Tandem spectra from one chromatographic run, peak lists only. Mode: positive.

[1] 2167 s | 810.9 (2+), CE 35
strong (>30%): 680.1 736.6
medium (5-30%): 666.1 680.9 722.4 727.7 737.4 788.1 793.7 1065.5 1164.5 1165.5 1221.7
weak (<5%): 1222.7

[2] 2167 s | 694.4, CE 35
strong (>30%): 261.2 353.1 356.5 405.1 488.1 497.2 578.2 581.6 599.5 603.4 675.7
medium (5-30%): 243.1 379.3 659.1

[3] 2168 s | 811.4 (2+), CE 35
strong (>30%): 680.2 736.7 737.5
medium (5-30%): 666.0 666.7 681.0 722.7 728.2 788.3 793.7 1164.6 1165.6 1166.6 1222.6

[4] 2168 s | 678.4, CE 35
strong (>30%): 537.3
medium (5-30%): 245.4 425.2 634.4 660.7
weak (<5%): 359.9 596.3 607.5 609.4 629.0 640.3 659.8

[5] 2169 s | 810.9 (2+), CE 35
strong (>30%): 680.1 736.3 737.0
medium (5-30%): 665.8 680.9 722.7 787.9 788.6 793.2 1065.6 1164.5 1165.5 1221.6 1222.6

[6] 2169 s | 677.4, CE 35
strong (>30%): 559.6 574.3 644.4 658.7 659.5
medium (5-30%): 343.6 513.8 593.4

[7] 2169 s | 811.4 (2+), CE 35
strong (>30%): 680.4 736.8
medium (5-30%): 666.6 722.9 723.7 737.6 788.6 793.5 794.2 1066.6 1164.5 1165.6 1166.6 1222.6

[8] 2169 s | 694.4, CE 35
strong (>30%): 353.2 497.2 514.8 659.1 676.4
medium (5-30%): 245.4 299.2 306.6 335.6 498.5 659.8 665.4

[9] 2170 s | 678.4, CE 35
strong (>30%): 537.4
medium (5-30%): 235.3 353.5 498.6 642.5 660.3
weak (<5%): 335.7 337.5 436.2 544.3

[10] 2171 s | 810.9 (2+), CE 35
strong (>30%): 736.6
medium (5-30%): 666.1 679.8 680.5 722.4 723.1 737.4 788.0 793.2 1065.5 1164.5 1165.6 1221.6
weak (<5%): 801.7

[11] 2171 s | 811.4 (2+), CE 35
strong (>30%): 680.6 736.7
medium (5-30%): 666.5 679.9 722.8 737.5 788.3 789.1 793.6 801.8 1066.5 1164.5 1165.5 1222.6

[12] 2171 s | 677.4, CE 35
strong (>30%): 221.1 243.6 557.5 583.3 591.8 601.4
medium (5-30%): 320.4 447.0 515.9 604.8

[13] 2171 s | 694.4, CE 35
strong (>30%): 243.4 359.3 497.4 515.1 553.6 609.4 647.6 659.3 676.3
medium (5-30%): 326.3 353.3 483.5 628.7 677.3

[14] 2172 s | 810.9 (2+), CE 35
strong (>30%): 680.1 736.6
medium (5-30%): 666.1 722.6 737.4 788.2 793.2 1065.5 1164.5 1165.6 1221.6
weak (<5%): 681.0 994.3 1222.7

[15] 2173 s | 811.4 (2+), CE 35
strong (>30%): 680.5 736.7
medium (5-30%): 665.8 666.6 679.8 723.3 737.5 788.2 793.7 801.8 1065.5 1164.5 1165.5 1221.6

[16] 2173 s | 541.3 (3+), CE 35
strong (>30%): 736.8
medium (5-30%): 491.5 509.9 680.3
weak (<5%): 498.1 526.0 583.0

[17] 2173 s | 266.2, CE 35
strong (>30%): 202.0 238.0 249.1
medium (5-30%): 166.0 248.2
weak (<5%): 138.0 167.1 174.0 223.1 239.0 250.8

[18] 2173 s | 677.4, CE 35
strong (>30%): 528.5
medium (5-30%): 215.4 221.4 257.1 283.3 494.2 507.2 509.0 558.2 563.5 576.3 589.4 645.4 658.8

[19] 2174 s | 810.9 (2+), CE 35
strong (>30%): 680.1 736.4 737.0
medium (5-30%): 308.2 665.8 666.6 681.0 722.7 788.2 793.1 1065.4 1164.6 1165.7 1221.5

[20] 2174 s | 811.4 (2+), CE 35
strong (>30%): 680.2 736.3 737.1
medium (5-30%): 666.6 681.0 722.8 728.0 788.2 793.4 801.9 1066.6 1164.6 1165.6 1222.6

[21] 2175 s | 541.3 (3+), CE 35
strong (>30%): 736.8
medium (5-30%): 491.6 509.9 526.0 680.2 737.4
weak (<5%): 498.1 583.0

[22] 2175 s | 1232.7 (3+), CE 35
strong (>30%): 1086.7 1092.7 1366.5 1489.8
medium (5-30%): 964.4 1078.2 1123.4 1135.8 1142.3 1183.8 1212.0 1367.3 1638.2 1639.0

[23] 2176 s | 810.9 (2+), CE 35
strong (>30%): 679.9 680.5 736.3 737.0 1164.5
medium (5-30%): 666.1 722.5 723.3 787.9 788.5 793.1 1065.6 1165.5 1221.6

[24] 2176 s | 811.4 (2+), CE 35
strong (>30%): 680.6 736.7 737.5
medium (5-30%): 666.3 679.9 723.0 788.5 794.0 801.9 1066.6 1164.6 1165.6 1166.5 1222.6

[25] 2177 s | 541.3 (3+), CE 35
strong (>30%): 736.8
medium (5-30%): 491.5 509.9 680.3 737.5
weak (<5%): 498.1 525.7

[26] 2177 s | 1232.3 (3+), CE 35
strong (>30%): 1366.5 1489.7
medium (5-30%): 965.1 1054.3 1078.0 1086.9 1092.6 1211.6 1212.2 1261.3 1367.2 1415.8 1546.6 1637.9

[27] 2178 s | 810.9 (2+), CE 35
strong (>30%): 679.8 680.5 736.3 737.1
medium (5-30%): 665.9 666.6 722.7 787.9 788.6 793.4 1065.5 1164.5 1165.6 1221.6

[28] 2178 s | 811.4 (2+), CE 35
strong (>30%): 680.3 736.8
medium (5-30%): 666.2 722.7 737.6 788.4 794.0 1066.5 1164.6 1165.6 1222.7
weak (<5%): 728.5 789.2 1166.6

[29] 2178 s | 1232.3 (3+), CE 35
strong (>30%): 1086.3 1087.0 1366.4 1367.3 1416.4 1489.4 1490.2 1628.8 1629.9 1638.5
medium (5-30%): 847.3 964.4 1193.6 1212.2

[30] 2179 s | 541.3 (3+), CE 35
strong (>30%): 736.9
medium (5-30%): 491.5 509.9 525.9 680.3
weak (<5%): 482.3 497.8

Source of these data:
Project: Comparison of leaf metabolites among spinach varieties 2
